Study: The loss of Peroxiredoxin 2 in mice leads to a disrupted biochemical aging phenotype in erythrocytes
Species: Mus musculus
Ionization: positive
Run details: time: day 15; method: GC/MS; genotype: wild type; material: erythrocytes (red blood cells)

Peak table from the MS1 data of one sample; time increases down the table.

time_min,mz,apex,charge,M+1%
3.02,232.5,1.1e5,-,-
3.03,251.3,1.5e5,-,-
3.03,124.6,1.8e5,-,-
3.05,204.0,1.8e5,-,-
3.05,216.8,1.2e5,-,-
3.05,203.3,2.4e5,-,-
3.05,215.3,2.0e5,-,-
3.05,201.3,1.3e5,-,-
3.05,213.4,8.6e4,-,-
3.05,212.2,8.4e4,-,-
3.05,202.2,8.3e4,-,-
3.05,137.2,6.5e4,-,-
3.07,64.8,5.9e4,-,-
3.08,128.7,1.4e5,-,-
3.08,121.6,1.3e5,-,-
3.08,265.2,6.7e4,-,-
3.09,209.1,1.2e5,-,-
3.09,240.1,6.7e4,-,-
3.09,280.7,1.1e5,-,-
3.11,166.0,2.0e5,-,-
3.11,119.5,8.9e4,-,-
3.11,256.3,7.8e4,-,-
3.11,160.1,6.4e4,-,-
3.11,96.9,6.0e4,-,-
3.11,65.2,8.8e4,-,-
3.11,169.6,6.1e4,-,-
3.12,128.0,1.9e5,-,-
3.12,159.2,1.8e5,-,-
3.12,241.3,9.0e4,-,-
3.12,127.1,7.6e4,-,-
3.12,158.6,7.6e4,-,-
3.13,258.0,7.6e4,-,-
3.14,244.0,2.7e5,-,-
3.14,152.2,2.4e5,-,-
3.14,243.1,1.3e5,-,-
3.14,206.1,6.6e4,-,-
3.15,137.0,7.5e4,-,-
3.15,242.4,1.1e5,-,-
3.16,195.4,6.7e4,-,-
3.17,282.5,8.2e4,-,-
3.18,91.2,9.5e4,-,-
3.18,98.1,8.5e4,-,-
3.18,150.2,1.9e5,-,-
3.18,139.1,1.8e5,1,8
3.18,51.1,1.5e5,-,-
3.18,103.0,1.2e5,-,-
3.18,143.8,9.7e4,-,-
3.18,179.3,9.7e4,-,-
3.18,91.9,9.3e4,-,-
3.18,122.8,8.7e4,-,-
3.18,105.1,8.4e4,-,-
3.18,68.3,7.7e4,-,-
3.18,114.3,7.6e4,-,-
3.18,65.0,1.9e5,-,-
3.18,66.9,1.8e5,-,-
3.18,95.1,1.7e5,-,-
3.18,60.1,9.9e4,-,-
3.18,107.0,8.9e4,1,15
3.18,92.3,8.8e4,-,-
3.18,129.9,8.0e4,-,-
3.18,89.1,6.7e4,-,-
3.18,136.0,6.3e4,-,-
3.18,80.1,6.0e4,-,-
3.19,186.4,1.5e5,-,-
3.19,62.1,9.3e4,-,-
3.19,244.1,6.0e4,-,-
3.22,280.6,1.1e5,-,-
3.23,84.0,1.1e5,-,-
3.23,143.2,9.5e4,-,-
3.24,206.7,2.5e5,-,-
3.25,241.9,8.0e4,-,-
3.25,283.2,7.7e4,-,-
3.25,131.4,7.0e4,-,-
3.26,87.1,9.1e4,-,-
3.26,205.7,6.0e4,-,-
3.27,145.8,7.9e4,-,-
3.27,175.1,8.9e4,-,-
3.28,133.0,1.9e5,-,-
3.28,150.2,1.5e5,-,-
3.28,158.1,1.2e5,-,-
3.28,185.7,6.4e4,-,-
3.29,117.0,2.4e5,-,-
3.29,169.7,8.5e4,-,-
3.29,61.3,7.5e4,-,-
3.29,95.8,9.0e4,-,-
3.29,60.9,5.9e4,-,-
3.30,143.5,1.8e5,-,-
3.30,145.2,1.2e5,-,-
3.30,68.3,8.6e4,-,-
3.30,54.1,7.2e4,-,-
3.30,88.0,1.2e5,-,-
3.30,119.3,8.7e4,-,-
3.30,116.1,8.6e4,-,-
3.30,142.9,7.8e4,-,-
3.30,282.1,1.0e5,-,-
3.30,163.1,6.0e4,-,-
3.31,204.1,2.0e5,-,-
3.31,205.2,1.0e5,-,-
3.31,196.2,9.7e4,-,-
3.31,90.1,8.2e4,-,-
3.31,50.8,6.3e4,-,-
3.32,132.7,1.1e5,-,-
3.32,60.1,8.1e4,-,-
3.33,170.1,9.1e4,-,-
3.33,146.3,1.3e5,-,-
3.35,205.0,8.0e4,-,-
3.35,68.3,7.4e4,-,-
3.35,283.1,6.6e4,-,-
3.35,99.1,1.9e5,-,-
3.35,104.1,9.3e4,-,-
3.36,280.7,1.1e5,-,-
3.36,257.4,8.0e4,-,-
3.37,112.9,6.1e4,-,-
3.37,133.0,2.2e5,-,-
3.37,150.1,1.7e5,-,-
3.37,187.3,1.6e5,-,-
3.37,66.9,1.6e5,-,-
3.37,113.3,1.5e5,-,-
3.37,132.1,1.3e5,-,-
3.37,51.0,1.1e5,-,-
3.37,65.2,8.7e4,-,-
3.37,52.1,2.4e5,-,-
3.37,202.2,1.4e5,-,-
3.37,186.9,1.1e5,-,-
3.38,206.2,1.1e5,-,-
3.38,50.4,5.9e4,-,-
3.39,169.8,9.7e4,-,-
3.39,85.1,2.3e5,-,-
3.39,119.7,1.4e5,-,-
3.40,156.9,2.5e5,-,-
3.40,66.4,8.9e4,-,-
3.40,88.1,8.9e4,-,-
3.41,67.3,2.6e5,-,-
3.41,114.2,2.5e5,-,-
3.41,87.1,2.1e5,-,-
3.41,99.2,1.9e5,-,-
3.41,53.2,1.4e5,-,-
3.41,141.2,1.4e5,-,-
3.41,98.0,1.1e5,-,-
3.41,156.1,1.1e5,-,-
3.41,128.1,8.8e4,-,-
3.41,119.0,8.0e4,-,-
3.41,65.5,7.3e4,-,-
3.41,79.0,7.1e4,-,-
3.41,282.2,7.1e4,-,-
3.41,64.1,1.6e5,-,-
3.41,53.0,1.1e5,-,-
3.41,62.1,1.1e5,-,-
3.41,129.1,9.2e4,-,-
3.41,89.1,8.2e4,-,-
3.41,128.4,6.0e4,-,-
3.42,83.7,1.0e5,-,-
3.42,241.1,8.6e4,-,-
3.42,242.2,7.8e4,-,-
3.42,98.6,6.2e4,-,-
3.42,187.4,1.3e5,-,-
3.42,78.1,1.2e5,-,-
3.43,267.1,1.1e5,-,-
3.43,95.8,7.2e4,-,-
3.45,128.1,1.5e5,-,-
3.45,171.4,6.6e4,-,-
3.45,156.5,1.1e5,-,-
3.45,60.0,9.3e4,-,-
3.46,146.6,2.7e5,-,-
3.46,282.4,6.8e4,-,-
3.47,186.8,6.2e4,-,-
3.47,283.2,5.9e4,-,-
3.47,132.7,6.0e4,-,-
3.48,264.9,6.5e4,-,-
3.49,132.1,2.6e5,-,-
3.49,103.1,1.9e5,-,-
3.49,170.3,1.9e5,-,-
3.49,157.6,8.3e4,-,-
3.50,115.1,2.7e5,-,-
3.50,171.2,2.4e5,-,-
3.50,118.0,2.2e5,-,-
3.50,83.7,1.6e5,-,-
3.50,133.1,1.4e5,-,-
3.50,80.4,1.3e5,-,-
3.50,128.3,1.2e5,-,-
3.50,65.3,1.1e5,-,-
3.50,159.1,8.9e4,-,-
3.50,104.0,6.1e4,-,-
3.50,205.7,6.1e4,-,-
3.50,169.7,1.5e5,-,-
3.50,118.9,1.2e5,-,-
3.50,178.2,8.9e4,-,-
3.50,97.5,6.9e4,-,-
3.50,221.2,6.0e4,-,-
3.50,237.2,9.9e4,-,-
3.50,282.1,9.6e4,-,-
3.51,53.3,1.5e5,-,-
3.51,52.1,1.1e5,-,-
3.51,111.2,1.0e5,-,-
3.51,267.2,8.6e4,-,-
3.51,119.5,8.3e4,-,-
3.51,110.5,6.0e4,-,-
3.52,68.1,2.5e5,-,-
3.52,67.0,8.1e4,-,-
3.52,50.8,6.1e4,-,-
3.53,178.2,1.5e5,1,19
3.53,161.5,8.6e4,-,-
3.54,151.2,2.6e5,1,20
3.54,132.9,1.6e5,-,-
3.54,66.3,1.4e5,-,-
3.54,78.8,1.5e5,-,-
3.55,169.9,2.4e5,-,-
3.55,186.2,1.0e5,-,-
3.55,63.0,8.9e4,-,-
3.55,155.1,1.9e5,-,-
3.55,65.1,9.2e4,-,-
3.55,51.1,6.6e4,-,-
3.55,139.9,2.0e5,-,-
3.55,117.1,1.2e5,-,-
3.55,139.1,1.0e5,-,-
3.55,187.2,8.2e4,-,-
3.56,127.2,2.0e5,-,-
3.56,82.0,1.8e5,-,-
3.56,97.1,1.7e5,-,-
3.56,83.0,1.6e5,-,-
3.56,96.1,1.4e5,-,-
3.56,126.0,1.1e5,-,-
3.56,67.1,1.0e5,-,-
3.56,154.1,9.7e4,-,-
3.56,95.1,8.1e4,-,-
3.56,117.8,7.3e4,-,-
3.56,79.2,7.3e4,-,-
3.56,153.1,6.6e4,-,-
3.56,140.5,1.6e5,-,-
3.56,88.1,1.5e5,-,-
3.56,81.2,1.2e5,-,-
3.56,130.8,8.9e4,-,-
3.57,280.5,1.2e5,-,-
3.58,91.1,8.5e4,-,-
3.58,120.2,1.3e5,-,-
3.59,176.9,8.4e4,-,-
3.59,281.2,2.7e5,-,-
3.61,66.1,1.0e5,-,-
3.61,95.2,8.0e4,-,-
3.61,148.8,7.6e4,-,-
3.62,83.9,6.9e4,-,-
3.63,79.0,7.8e4,-,-
3.63,120.1,2.4e5,-,-
3.63,104.7,1.2e5,-,-
3.64,129.2,1.2e5,-,-
3.64,146.3,1.2e5,-,-
3.65,145.3,1.3e5,-,-
3.65,53.1,6.3e4,-,-
3.65,51.1,6.1e4,-,-
3.66,57.2,2.5e5,-,-
3.66,85.3,1.6e5,-,-
3.66,54.2,1.3e5,-,-
3.66,96.0,8.9e4,-,-
3.66,257.2,6.5e4,-,-
3.67,70.1,2.7e5,-,-
3.67,116.2,2.5e5,1,8
3.67,172.7,7.3e4,-,-
3.67,68.1,6.8e4,-,-
3.67,104.1,6.0e4,-,-
3.67,173.3,2.0e5,-,-
3.67,128.4,1.8e5,-,-
3.67,157.2,1.7e5,-,-
3.67,127.8,1.4e5,-,-
3.67,102.1,1.3e5,-,-
3.67,115.1,1.2e5,-,-
3.67,172.3,8.2e4,-,-
3.67,100.2,2.2e5,-,-
3.67,156.2,1.2e5,-,-
3.67,101.2,1.1e5,-,-
3.67,85.0,8.9e4,-,-
3.67,98.1,8.7e4,-,-
3.67,187.4,8.4e4,-,-
3.67,174.4,6.1e4,-,-
3.68,188.3,2.8e5,-,-
3.69,191.3,1.4e5,-,-
3.69,267.1,8.4e4,-,-
3.69,66.0,7.5e4,-,-
3.69,193.1,2.4e5,-,-
3.69,249.1,2.0e5,-,-
3.69,251.2,9.9e4,-,-
3.69,266.1,9.3e4,-,-
3.69,125.2,5.9e4,-,-
3.70,105.0,1.2e5,-,-
3.70,279.8,1.1e5,-,-
3.71,208.2,2.2e5,-,-
3.71,116.8,1.4e5,-,-
3.71,145.0,1.2e5,-,-
3.71,209.1,1.2e5,1,17
3.71,186.7,7.3e4,-,-
3.71,194.0,7.1e4,-,-
3.72,219.0,2.7e5,-,-
3.72,148.1,2.7e5,1,17
3.72,115.0,1.9e5,-,-
3.72,134.1,1.9e5,-,-
3.72,190.2,1.7e5,-,-
3.72,119.0,1.6e5,-,-
3.72,103.0,1.6e5,-,-
3.72,95.1,1.3e5,-,-
3.72,149.1,1.3e5,-,-
3.72,204.2,1.2e5,-,-
3.72,117.2,1.2e5,-,-
3.72,247.2,1.1e5,-,-
3.72,115.8,1.0e5,-,-
3.72,173.1,9.4e4,-,-
3.72,83.1,8.3e4,-,-
3.72,225.1,8.2e4,-,-
3.72,143.1,7.5e4,-,-
3.72,93.0,6.1e4,-,-
3.72,100.9,5.9e4,-,-
3.72,135.1,9.0e4,-,-
3.72,203.4,8.5e4,-,-
3.72,261.4,7.9e4,-,-
3.72,114.5,6.6e4,-,-
3.72,130.4,1.0e5,-,-
3.72,280.5,8.2e4,-,-
3.73,70.8,9.2e4,-,-
3.74,282.3,8.0e4,-,-
3.74,99.6,6.5e4,-,-
3.74,146.2,1.2e5,-,-
3.75,170.1,8.8e4,-,-
3.76,265.0,6.9e4,-,-
3.76,85.7,6.7e4,-,-
3.76,132.3,6.0e4,-,-
3.77,103.2,7.1e4,-,-
3.77,57.4,6.7e4,-,-
3.78,193.1,1.5e5,-,-
3.78,105.1,1.1e5,-,-
3.78,206.0,7.3e4,-,-
3.78,79.1,7.0e4,-,-
3.78,119.0,6.9e4,-,-
3.78,51.1,5.9e4,-,-
3.79,96.0,1.7e5,-,-
3.79,242.2,7.8e4,-,-
3.79,282.9,6.4e4,-,-
3.79,93.2,6.1e4,-,-
3.80,186.7,6.1e4,-,-
3.81,280.3,6.6e4,-,-
3.81,83.8,8.0e4,-,-
3.83,158.2,9.0e4,1,19
3.83,116.1,1.5e5,-,-
3.85,96.1,9.4e4,-,-
3.85,117.2,7.5e4,-,-
3.85,280.8,1.2e5,-,-
3.85,120.2,1.1e5,-,-
3.86,156.2,9.8e4,-,-
3.86,143.3,5.9e4,-,-
3.86,142.2,8.8e4,-,-
3.86,143.0,7.5e4,-,-
3.86,194.2,6.1e4,-,-
3.86,132.4,7.8e4,-,-
3.86,97.2,6.2e4,-,-
3.87,190.2,8.9e4,-,-
3.87,95.8,8.5e4,-,-
3.87,249.2,6.0e4,-,-
3.88,85.2,2.8e5,-,-
3.88,78.1,2.3e5,-,-
3.88,70.1,2.2e5,-,-
3.88,169.1,2.1e5,-,-
3.88,84.1,1.5e5,-,-
3.88,114.0,1.4e5,-,-
3.88,182.7,1.1e5,-,-
3.88,198.3,1.0e5,-,-
3.88,125.1,9.3e4,-,-
3.88,55.2,1.3e5,-,-
3.88,54.2,1.1e5,-,-
3.88,68.3,9.1e4,-,-
3.88,99.4,7.5e4,-,-
3.89,248.9,7.4e4,-,-
3.89,267.2,7.3e4,-,-
3.89,205.1,6.0e4,-,-
3.89,65.9,7.4e4,-,-
3.90,50.3,6.5e4,-,-
3.90,93.0,5.9e4,-,-
3.90,282.1,1.2e5,-,-
3.90,265.0,9.2e4,-,-
3.90,194.2,6.4e4,-,-
3.91,283.1,1.1e5,1,22
3.91,104.3,1.0e5,-,-
3.91,280.0,6.5e4,-,-
3.91,119.1,6.8e4,-,-
3.91,189.3,1.1e5,-,-
3.92,71.7,1.7e5,-,-
3.92,206.2,7.4e4,-,-
3.93,131.1,7.8e4,-,-
3.93,170.1,8.0e4,-,-
3.94,66.1,1.1e5,-,-
3.94,61.0,6.1e4,-,-
3.95,129.1,2.3e5,-,-
3.95,156.9,7.0e4,-,-
3.95,55.2,6.5e4,-,-
3.96,157.3,1.9e5,-,-
3.96,193.2,1.4e5,-,-
3.96,172.2,8.4e4,1,17
3.96,188.0,2.6e5,-,-
3.96,51.1,7.5e4,-,-
3.96,204.6,6.9e4,-,-
3.96,283.2,6.3e4,-,-
3.97,57.2,8.0e4,-,-
3.98,84.1,7.5e4,-,-
3.98,96.1,6.6e4,-,-
